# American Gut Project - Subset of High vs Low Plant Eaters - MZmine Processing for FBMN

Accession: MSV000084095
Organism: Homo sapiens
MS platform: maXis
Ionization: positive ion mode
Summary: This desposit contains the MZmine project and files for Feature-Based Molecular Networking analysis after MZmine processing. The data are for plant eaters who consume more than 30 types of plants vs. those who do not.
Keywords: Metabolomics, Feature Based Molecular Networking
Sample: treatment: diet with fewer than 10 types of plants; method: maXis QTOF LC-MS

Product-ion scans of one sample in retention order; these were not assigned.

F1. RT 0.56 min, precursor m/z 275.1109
ms2 = [(89.061, 26), (129.050, 35), (146.093, 29), (150.016, 28), (156.961, 22), (158.123, 20), (166.003, 24), (166.036, 23), (179.002, 21), (183.048, 38), (183.098, 31), (194.944, 27), (208.098, 27), (209.114, 23), (218.110, 30), (238.078, 22), (247.111, 21), (250.951, 38), (268.910, 24), (273.133, 57), (273.211, 24), (275.111, 999)]

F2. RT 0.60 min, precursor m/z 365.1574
ms2 = [(87.044, 25), (89.063, 17), (144.078, 18), (208.111, 18), (231.056, 19), (298.178, 19), (303.099, 17), (304.801, 18), (305.163, 29), (321.128, 56), (342.181, 30), (359.252, 23), (363.162, 426), (365.158, 999)]

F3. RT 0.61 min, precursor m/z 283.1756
ms2 = [(89.061, 999), (90.066, 68), (107.070, 58), (125.011, 40), (126.962, 41), (132.107, 59), (133.086, 631), (136.042, 43), (139.999, 45), (165.056, 46), (177.115, 148), (195.126, 67), (283.173, 512)]

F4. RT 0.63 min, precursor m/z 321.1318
ms2 = [(261.133, 55), (319.136, 999), (321.134, 754)]

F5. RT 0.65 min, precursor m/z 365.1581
ms2 = [(80.055, 50), (188.035, 46), (207.056, 41), (305.157, 161), (321.126, 61), (363.163, 838), (365.158, 999)]

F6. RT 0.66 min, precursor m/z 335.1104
ms2 = [(89.059, 30), (101.063, 43), (107.066, 31), (136.038, 44), (160.099, 37), (194.118, 32), (196.993, 31), (207.057, 28), (208.821, 31), (227.197, 86), (241.081, 28), (245.134, 49), (246.022, 31), (247.088, 36), (251.073, 31), (269.133, 34), (291.073, 35), (311.043, 38), (312.924, 35), (333.113, 331), (333.256, 28), (335.111, 999)]

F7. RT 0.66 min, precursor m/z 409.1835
ms2 = [(89.061, 39), (90.065, 19), (172.947, 19), (173.053, 19), (206.085, 19), (217.069, 17), (251.080, 24), (266.146, 23), (284.274, 19), (288.936, 17), (306.060, 18), (323.982, 20), (339.227, 56), (341.238, 17), (349.183, 81), (350.194, 21), (356.115, 18), (361.079, 19), (406.721, 23), (407.074, 19), (407.189, 353), (409.185, 999)]

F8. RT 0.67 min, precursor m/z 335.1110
ms2 = [(109.099, 24), (125.059, 26), (127.019, 34), (157.099, 26), (158.117, 32), (175.099, 24), (181.038, 42), (192.011, 36), (195.081, 27), (195.120, 63), (225.067, 32), (234.003, 29), (235.032, 26), (249.123, 35), (273.867, 37), (273.953, 33), (275.110, 45), (314.821, 28), (332.156, 26), (333.119, 329), (333.188, 25), (335.110, 999)]

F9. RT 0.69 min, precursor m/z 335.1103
ms2 = [(81.032, 28), (132.045, 22), (143.053, 26), (150.017, 29), (159.983, 25), (177.045, 32), (180.105, 26), (188.015, 24), (203.911, 25), (213.153, 29), (219.119, 21), (221.126, 31), (225.132, 22), (228.206, 24), (266.915, 23), (268.776, 36), (275.106, 48), (292.071, 26), (328.793, 25), (333.118, 394), (333.168, 68), (335.110, 999)]

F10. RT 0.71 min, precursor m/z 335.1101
ms2 = [(81.030, 25), (85.103, 28), (89.057, 26), (184.080, 36), (185.983, 34), (195.081, 22), (202.128, 22), (203.053, 31), (208.075, 22), (210.930, 29), (216.121, 32), (223.960, 24), (265.164, 36), (267.132, 23), (269.044, 32), (270.118, 26), (272.156, 26), (276.901, 22), (276.996, 31), (300.863, 26), (333.116, 279), (335.110, 999)]

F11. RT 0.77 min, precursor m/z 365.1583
ms2 = [(133.087, 132), (150.969, 36), (158.107, 31), (173.131, 27), (207.126, 28), (258.036, 31), (261.128, 28), (263.020, 34), (305.154, 88), (321.185, 37), (345.147, 27), (346.083, 33), (363.119, 55), (363.163, 671), (365.157, 999)]

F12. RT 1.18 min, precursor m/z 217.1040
ms2 = [(87.955, 85), (97.099, 146), (98.856, 98), (108.960, 104), (110.962, 160), (129.949, 85), (129.977, 111), (142.122, 130), (144.084, 195), (151.940, 211), (155.105, 98), (159.969, 104), (169.121, 153), (173.113, 91), (192.964, 140), (193.096, 124), (207.044, 124), (217.103, 999)]

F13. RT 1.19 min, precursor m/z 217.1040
ms2 = [(97.065, 160), (123.082, 132), (144.082, 362), (180.142, 136), (199.046, 136), (217.103, 999)]

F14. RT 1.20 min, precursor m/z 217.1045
ms2 = [(97.065, 97), (107.083, 95), (125.075, 74), (128.952, 60), (140.986, 76), (144.084, 389), (145.085, 71), (171.969, 76), (175.880, 82), (192.944, 63), (193.017, 45), (193.954, 76), (194.115, 105), (194.995, 66), (217.105, 999)]

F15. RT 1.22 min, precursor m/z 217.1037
ms2 = [(79.051, 49), (87.046, 135), (99.043, 131), (133.922, 113), (144.084, 161), (154.988, 150), (157.025, 86), (175.982, 98), (176.987, 120), (210.958, 135), (217.105, 999)]

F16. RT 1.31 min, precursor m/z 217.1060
ms2 = [(110.098, 137), (128.999, 107), (132.995, 161), (133.928, 90), (146.992, 77), (151.941, 154), (155.061, 117), (157.044, 87), (173.086, 104), (175.976, 117), (183.017, 121), (191.118, 101), (194.991, 114), (217.106, 999)]

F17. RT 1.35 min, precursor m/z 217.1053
ms2 = [(97.068, 225), (123.080, 99), (129.056, 126), (131.976, 162), (137.064, 72), (147.990, 138), (155.141, 78), (172.099, 69), (174.939, 90), (175.961, 96), (204.909, 54), (217.105, 999)]

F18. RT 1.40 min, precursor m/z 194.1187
ms2 = [(98.057, 49), (105.046, 177), (111.081, 181), (120.076, 106), (123.047, 141), (125.068, 80), (146.997, 115), (147.107, 106), (171.021, 150), (183.032, 141), (194.120, 999)]

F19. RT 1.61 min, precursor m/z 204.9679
ms2 = [(87.101, 283), (100.994, 505), (113.040, 444), (131.977, 323), (146.965, 464), (163.024, 283), (165.050, 343), (181.040, 333), (183.078, 999), (186.043, 222), (197.025, 333)]

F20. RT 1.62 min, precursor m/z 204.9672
ms2 = [(89.061, 460), (118.942, 492), (119.084, 428), (122.044, 571), (126.044, 635), (128.953, 555), (141.103, 412), (144.064, 603), (163.934, 444), (183.078, 999), (186.963, 698), (190.048, 492), (194.942, 666)]

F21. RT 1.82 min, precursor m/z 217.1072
ms2 = [(84.961, 122), (87.046, 88), (95.083, 97), (97.064, 204), (101.061, 94), (103.036, 102), (106.984, 108), (108.959, 94), (109.071, 122), (111.045, 99), (123.068, 114), (127.095, 62), (140.990, 91), (155.073, 312), (167.953, 68), (173.080, 380), (178.862, 97), (199.125, 57), (217.106, 999)]

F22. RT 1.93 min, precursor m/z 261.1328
ms2 = [(153.085, 97), (196.926, 75), (208.977, 134), (211.989, 161), (214.128, 64), (219.054, 53), (224.000, 97), (224.075, 72), (224.962, 136), (235.049, 72), (237.195, 103), (261.130, 999)]

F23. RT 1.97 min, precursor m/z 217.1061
ms2 = [(96.083, 85), (102.053, 109), (111.047, 115), (126.091, 103), (126.967, 78), (141.051, 109), (151.938, 100), (152.138, 54), (155.069, 94), (157.962, 51), (169.973, 103), (170.155, 118), (174.186, 75), (180.136, 97), (184.054, 127), (190.014, 87), (193.957, 157), (198.134, 118), (217.108, 999)]

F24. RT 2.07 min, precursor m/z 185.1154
ms2 = [(74.949, 65), (97.963, 89), (113.962, 77), (115.966, 58), (116.947, 80), (117.956, 80), (117.982, 478), (118.919, 109), (119.961, 97), (121.064, 82), (131.974, 48), (159.969, 53), (161.974, 80), (163.938, 80), (164.986, 77), (169.128, 55), (178.971, 63), (179.950, 41), (185.115, 999)]

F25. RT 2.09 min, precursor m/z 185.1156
ms2 = [(94.065, 70), (97.970, 105), (113.964, 42), (114.967, 65), (117.978, 248), (117.995, 77), (132.977, 166), (146.964, 68), (157.142, 70), (157.975, 77), (161.941, 65), (161.973, 47), (167.116, 103), (172.967, 89), (179.954, 112), (179.978, 89), (185.114, 999)]

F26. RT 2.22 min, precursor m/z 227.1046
ms2 = [(100.991, 47), (119.002, 103), (136.119, 46), (139.055, 161), (148.058, 55), (153.054, 57), (161.013, 53), (161.068, 119), (161.969, 56), (177.045, 46), (181.038, 49), (181.081, 43), (183.076, 116), (184.081, 46), (199.087, 83), (207.053, 79), (208.138, 50), (209.069, 57), (220.093, 47), (221.069, 43), (225.065, 122), (227.105, 999)]

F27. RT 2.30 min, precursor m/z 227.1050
ms2 = [(91.056, 44), (100.991, 58), (121.107, 71), (130.067, 39), (142.969, 41), (154.068, 92), (161.069, 44), (162.102, 57), (163.032, 161), (163.943, 76), (179.024, 35), (181.076, 92), (182.064, 42), (183.080, 39), (199.087, 377), (200.087, 44), (201.098, 40), (204.136, 31), (205.094, 118), (207.050, 125), (208.069, 46), (227.104, 999)]

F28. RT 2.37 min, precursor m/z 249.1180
ms2 = [(122.079, 25), (124.992, 38), (126.042, 59), (137.011, 28), (161.065, 70), (163.027, 94), (167.025, 29), (174.071, 37), (181.031, 29), (183.077, 45), (189.002, 16), (203.952, 33), (204.091, 22), (206.984, 38), (207.056, 121), (223.074, 35), (225.064, 23), (227.105, 62), (230.108, 27), (231.079, 31), (233.076, 62), (249.118, 999)]

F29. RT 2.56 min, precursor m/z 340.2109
ms2 = [(80.056, 288), (89.060, 999), (102.068, 249), (111.072, 48), (124.081, 202), (133.087, 661), (142.093, 62), (146.094, 109), (155.100, 108), (177.112, 148), (283.181, 43)]

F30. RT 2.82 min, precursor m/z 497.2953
ms2 = [(89.059, 197), (125.097, 57), (133.088, 155), (177.112, 73), (197.113, 40), (215.128, 999), (216.132, 116), (259.154, 133), (303.181, 174), (347.205, 74), (414.342, 65), (479.288, 66), (494.285, 46)]

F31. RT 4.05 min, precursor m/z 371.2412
ms2 = [(83.050, 14), (89.058, 18), (107.091, 15), (115.007, 16), (118.051, 45), (120.090, 12), (122.130, 15), (129.053, 33), (135.113, 21), (137.043, 12), (189.164, 27), (199.102, 19), (201.134, 13), (209.171, 12), (221.191, 12), (254.257, 14), (259.193, 12), (268.266, 35), (269.203, 16), (308.031, 15), (324.238, 21), (371.240, 999)]

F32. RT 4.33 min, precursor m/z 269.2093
ms2 = [(79.053, 137), (95.084, 94), (96.091, 96), (97.099, 106), (111.123, 139), (113.066, 78), (121.102, 106), (123.087, 86), (150.131, 71), (151.151, 119), (169.101, 81), (171.131, 73), (178.042, 119), (194.128, 66), (197.184, 66), (209.163, 86), (216.173, 91), (224.120, 73), (233.195, 81), (249.222, 83), (250.225, 111), (269.210, 999)]

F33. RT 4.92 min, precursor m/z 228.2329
ms2 = [(79.054, 12), (81.072, 15), (85.103, 10), (89.060, 15), (121.068, 10), (165.088, 6), (228.233, 999)]

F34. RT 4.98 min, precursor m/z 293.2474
ms2 = [(81.071, 85), (93.067, 51), (95.050, 77), (95.086, 41), (113.059, 999), (114.061, 110), (127.076, 61), (135.116, 48), (235.133, 48), (293.245, 448)]

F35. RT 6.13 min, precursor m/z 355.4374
ms2 = [(87.081, 136), (95.090, 565), (95.126, 132), (96.094, 40), (109.110, 40), (109.148, 103), (113.109, 999), (114.113, 53), (119.134, 43), (121.154, 52)]

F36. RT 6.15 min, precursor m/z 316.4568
ms2 = [(79.089, 95), (81.069, 85), (81.104, 388), (82.101, 189), (91.093, 104), (92.000, 107), (95.125, 999), (96.085, 312), (99.128, 123), (107.135, 224), (108.089, 132), (109.099, 107), (110.111, 123), (111.129, 98), (117.118, 91), (121.154, 195), (129.125, 91), (135.179, 148), (192.224, 91), (206.246, 113), (235.298, 104), (305.929, 145)]

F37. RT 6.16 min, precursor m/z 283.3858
ms2 = [(79.091, 408), (81.105, 191), (83.081, 341), (91.097, 291), (93.109, 425), (95.127, 999), (97.110, 316), (107.130, 208), (109.149, 183), (112.135, 275), (114.141, 291), (117.121, 283), (121.153, 541), (128.155, 325), (135.174, 208), (139.171, 350), (156.179, 258), (165.202, 300), (279.912, 158)]

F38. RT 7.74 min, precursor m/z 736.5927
ms2 = [(171.138, 123), (199.169, 64), (227.201, 982), (228.205, 103), (255.233, 56), (283.263, 154), (311.297, 48), (367.358, 102), (736.593, 999)]

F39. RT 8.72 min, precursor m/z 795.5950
ms2 = [(117.091, 24), (199.168, 12), (227.201, 114), (228.205, 40), (255.232, 39), (283.264, 62), (284.267, 15), (309.279, 24), (310.284, 20), (311.290, 14), (792.656, 252), (793.657, 136), (795.596, 999)]

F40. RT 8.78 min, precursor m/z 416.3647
ms2 = [(122.073, 21), (123.080, 31), (150.068, 99), (151.075, 498), (152.081, 62), (177.092, 39), (191.107, 97), (205.123, 22), (416.365, 999)]

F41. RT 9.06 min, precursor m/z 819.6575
ms2 = [(227.201, 999), (228.205, 152), (255.232, 950), (256.236, 180), (283.264, 883), (284.267, 172), (311.296, 997), (312.298, 177)]

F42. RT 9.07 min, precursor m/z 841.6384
ms2 = [(117.091, 5), (227.201, 22), (228.204, 10), (255.232, 52), (256.236, 9), (283.262, 10), (284.267, 10), (309.280, 30), (311.295, 18), (312.299, 16), (837.688, 30), (838.689, 19), (841.639, 999)]

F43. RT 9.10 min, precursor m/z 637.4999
ms2 = [(95.086, 16), (236.236, 16), (250.253, 38), (252.267, 41), (264.269, 190), (265.274, 45), (282.279, 56), (309.276, 22), (311.297, 23), (357.281, 26), (590.590, 34), (591.590, 16), (602.587, 71), (603.582, 24), (617.613, 20), (618.614, 60), (619.614, 26), (620.596, 50), (621.550, 15), (621.605, 35), (622.620, 23), (637.502, 999)]

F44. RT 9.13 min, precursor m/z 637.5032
ms2 = [(227.201, 46), (228.203, 16), (236.238, 16), (250.259, 25), (252.267, 29), (264.269, 240), (265.273, 62), (282.279, 43), (309.276, 35), (357.278, 25), (590.589, 30), (600.606, 20), (602.588, 53), (603.588, 31), (616.607, 26), (617.618, 16), (618.615, 83), (619.625, 39), (620.602, 71), (621.599, 34), (622.613, 25), (637.501, 999)]

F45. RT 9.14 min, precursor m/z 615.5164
ms2 = [(199.168, 103), (227.201, 999), (228.206, 109), (255.233, 669), (256.237, 91), (283.264, 666), (284.267, 116), (311.301, 74), (552.535, 80), (553.529, 42)]

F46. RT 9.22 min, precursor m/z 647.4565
ms2 = [(85.104, 39), (98.983, 38), (133.111, 47), (147.115, 198), (148.120, 40), (159.025, 47), (159.120, 36), (189.168, 52), (201.161, 77), (211.202, 48), (235.050, 178), (252.269, 37), (284.297, 83), (291.117, 253), (292.116, 57), (347.179, 599), (441.292, 111), (442.298, 84), (479.271, 44), (632.633, 69), (644.618, 42), (647.460, 999)]

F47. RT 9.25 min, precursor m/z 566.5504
ms2 = [(93.069, 57), (95.085, 67), (123.116, 66), (159.121, 46), (264.268, 48), (266.286, 144), (267.284, 53), (282.284, 107), (284.298, 296), (285.302, 154), (300.301, 78), (302.314, 69), (310.312, 86), (311.302, 45), (403.313, 53), (530.537, 66), (531.541, 50), (548.542, 999), (549.555, 301), (550.541, 58), (566.548, 544)]

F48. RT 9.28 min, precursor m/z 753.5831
ms2 = [(117.093, 10), (122.069, 7), (129.073, 6), (180.140, 7), (256.229, 7), (271.225, 7), (283.255, 10), (308.298, 7), (309.279, 13), (311.297, 12), (312.291, 11), (315.252, 7), (321.241, 15), (403.283, 9), (497.337, 6), (551.312, 10), (652.548, 10), (654.414, 7), (675.430, 7), (748.596, 7), (751.595, 11), (753.583, 999)]

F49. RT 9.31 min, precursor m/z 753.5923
ms2 = [(87.056, 13), (88.111, 10), (171.095, 7), (228.223, 8), (235.156, 11), (255.236, 35), (256.236, 18), (283.262, 18), (291.841, 7), (296.323, 11), (312.291, 21), (362.310, 10), (424.331, 8), (463.094, 10), (495.268, 8), (553.413, 10), (607.403, 9), (689.482, 10), (749.672, 11), (750.575, 10), (751.515, 8), (753.590, 999)]

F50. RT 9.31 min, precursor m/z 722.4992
ms2 = [(233.036, 50), (251.048, 168), (252.054, 51), (312.300, 70), (325.276, 41), (327.079, 659), (328.082, 67), (383.144, 406), (384.144, 47), (439.158, 41), (439.207, 729), (440.209, 94), (495.271, 992), (496.270, 249), (497.277, 52), (551.338, 230), (607.397, 427), (608.401, 192), (663.457, 999), (664.461, 445), (665.465, 93), (685.438, 53)]

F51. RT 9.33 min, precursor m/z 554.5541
ms2 = [(79.055, 109), (81.072, 76), (183.117, 47), (254.283, 60), (266.290, 205), (268.304, 139), (270.282, 82), (278.283, 69), (280.269, 56), (280.303, 121), (281.303, 71), (284.297, 238), (298.314, 115), (299.312, 78), (303.307, 50), (518.532, 75), (534.514, 179), (535.541, 134), (536.542, 999), (537.554, 379), (538.552, 47), (552.549, 151)]

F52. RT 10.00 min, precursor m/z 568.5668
ms2 = [(81.072, 96), (95.085, 136), (123.115, 80), (144.100, 119), (165.090, 94), (227.203, 74), (254.281, 132), (265.252, 219), (266.283, 156), (281.188, 97), (282.284, 237), (283.265, 189), (284.295, 710), (285.298, 167), (302.303, 230), (310.312, 156), (550.556, 999), (551.556, 390), (552.550, 137), (565.575, 161), (566.545, 84), (568.562, 532)]

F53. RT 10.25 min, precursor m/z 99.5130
ms2 = [(74.936, 135), (87.112, 85), (88.007, 181), (91.063, 177), (96.009, 335), (97.010, 999), (98.007, 141)]

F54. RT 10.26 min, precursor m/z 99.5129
ms2 = [(87.004, 186), (88.003, 110), (96.010, 305), (97.011, 999), (98.008, 80)]

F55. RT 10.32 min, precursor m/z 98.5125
ms2 = [(77.997, 62), (86.006, 114), (87.005, 999), (88.024, 56), (89.010, 67), (90.949, 210), (95.011, 62), (95.032, 78), (96.009, 819), (97.010, 901)]

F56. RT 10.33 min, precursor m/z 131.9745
ms2 = [(97.008, 999), (98.022, 483), (100.013, 307), (103.921, 154), (106.016, 670), (109.020, 351), (113.965, 746), (116.973, 648), (117.960, 472), (120.964, 450), (121.952, 296), (122.019, 241), (131.973, 977)]

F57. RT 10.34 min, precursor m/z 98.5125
ms2 = [(74.952, 108), (86.011, 154), (86.027, 111), (87.006, 981), (88.951, 64), (96.010, 999), (97.010, 358)]

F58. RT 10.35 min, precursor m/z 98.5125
ms2 = [(78.000, 115), (86.008, 504), (87.004, 999), (88.019, 129), (91.957, 81), (93.004, 112), (95.009, 129), (96.010, 647), (97.010, 589)]

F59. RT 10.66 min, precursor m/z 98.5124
ms2 = [(87.004, 362), (95.009, 140), (96.010, 999), (96.075, 54)]

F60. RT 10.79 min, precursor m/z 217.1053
ms2 = [(84.078, 152), (90.952, 186), (146.959, 103), (146.998, 142), (147.984, 157), (167.021, 73), (175.977, 59), (176.924, 103), (203.920, 250), (217.108, 999)]

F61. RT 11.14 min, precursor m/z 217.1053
ms2 = [(84.082, 76), (118.976, 104), (130.924, 146), (133.934, 108), (162.909, 111), (171.932, 111), (174.948, 87), (175.981, 104), (198.926, 83), (217.105, 999)]

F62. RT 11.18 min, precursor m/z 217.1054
ms2 = [(132.060, 153), (151.939, 135), (152.999, 78), (154.980, 135), (155.973, 119), (157.083, 100), (158.119, 88), (162.979, 103), (167.909, 128), (177.823, 53), (193.982, 147), (217.104, 999)]

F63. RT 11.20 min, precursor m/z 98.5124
ms2 = [(87.006, 999), (95.014, 141), (95.956, 79), (96.009, 704)]
